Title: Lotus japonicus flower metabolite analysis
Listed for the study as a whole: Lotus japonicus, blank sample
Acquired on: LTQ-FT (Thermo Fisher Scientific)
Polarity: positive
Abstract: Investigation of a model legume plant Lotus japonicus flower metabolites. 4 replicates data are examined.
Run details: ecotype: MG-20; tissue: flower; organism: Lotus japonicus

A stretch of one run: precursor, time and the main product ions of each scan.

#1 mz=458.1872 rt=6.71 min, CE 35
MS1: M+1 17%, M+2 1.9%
144.963: 13
272.317: 25
278.865: 59
288.853: 14
295.235: 100
296.350: 60
324.773: 23
325.936: 8
438.803: 9
441.135: 20

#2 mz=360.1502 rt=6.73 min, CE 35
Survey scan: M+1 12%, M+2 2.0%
126.963: 3
145.005: 3
163.064: 3
180.043: 5
198.091: 5
258.866: 2
276.142: 1
276.830: 4
288.913: 13
306.274: 3
306.966: 8
324.753: 100
342.208: 10
342.974: 57

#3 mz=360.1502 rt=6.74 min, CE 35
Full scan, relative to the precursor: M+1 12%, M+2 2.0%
127.051: 3
145.063: 2
162.954: 4
180.031: 5
198.108: 4
258.756: 3
276.854: 5
288.261: 2
288.983: 12
306.291: 3
306.994: 10
324.786: 100
341.420: 1
342.785: 70

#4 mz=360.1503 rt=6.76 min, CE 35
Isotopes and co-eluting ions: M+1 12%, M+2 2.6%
127.051: 2
145.002: 2
163.097: 4
180.105: 4
181.090: 1
198.122: 4
259.067: 2
276.305: 1
276.943: 4
288.904: 11
306.223: 3
307.001: 8
324.841: 100
342.716: 66

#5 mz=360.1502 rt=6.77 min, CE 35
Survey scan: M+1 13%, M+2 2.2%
127.137: 2
145.023: 2
180.068: 4
180.982: 1
198.116: 5
258.860: 3
276.324: 1
276.961: 5
289.044: 9
306.850: 12
324.815: 100
342.234: 10
342.871: 51

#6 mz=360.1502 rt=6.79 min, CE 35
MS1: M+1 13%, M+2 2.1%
127.012: 3
144.914: 2
162.954: 4
180.029: 5
181.028: 1
198.138: 5
258.942: 2
276.953: 6
288.855: 13
306.257: 3
306.992: 9
324.263: 20
324.870: 100
342.726: 75

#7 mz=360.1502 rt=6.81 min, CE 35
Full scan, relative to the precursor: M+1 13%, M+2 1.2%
127.081: 2
144.916: 2
163.037: 4
180.049: 4
181.041: 1
198.182: 5
259.089: 2
276.979: 3
289.066: 11
306.161: 2
307.003: 7
324.789: 100
342.291: 10
342.959: 55

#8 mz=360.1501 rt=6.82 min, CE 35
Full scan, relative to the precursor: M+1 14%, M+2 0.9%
126.968: 3
144.876: 2
162.986: 4
180.089: 4
198.107: 6
258.966: 2
276.890: 5
289.004: 14
306.187: 2
307.023: 11
324.230: 17
324.902: 100
342.264: 11
342.883: 66

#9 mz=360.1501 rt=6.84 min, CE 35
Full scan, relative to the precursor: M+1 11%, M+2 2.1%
127.055: 3
145.052: 2
162.956: 5
180.060: 4
198.092: 6
259.160: 1
276.310: 1
276.925: 4
289.121: 8
306.761: 11
324.748: 100
342.198: 8
342.879: 52

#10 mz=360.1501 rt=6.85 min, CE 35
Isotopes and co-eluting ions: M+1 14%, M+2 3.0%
127.143: 2
145.048: 2
162.948: 4
179.976: 6
198.042: 5
258.855: 3
277.027: 4
289.028: 10
306.110: 1
306.877: 11
324.816: 100
342.362: 16
342.981: 49

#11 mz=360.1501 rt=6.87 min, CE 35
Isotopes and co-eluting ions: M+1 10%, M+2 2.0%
127.023: 3
145.026: 4
163.051: 5
180.026: 5
198.087: 6
258.911: 3
276.861: 6
288.975: 17
306.103: 1
306.901: 14
324.231: 18
324.883: 100
342.159: 10
342.796: 68

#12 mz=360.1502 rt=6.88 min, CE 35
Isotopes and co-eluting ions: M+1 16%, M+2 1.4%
127.118: 3
145.149: 2
163.077: 4
180.019: 6
198.147: 6
259.131: 3
276.717: 6
288.362: 2
289.076: 10
306.809: 15
324.262: 16
324.862: 100
342.309: 15
342.994: 59
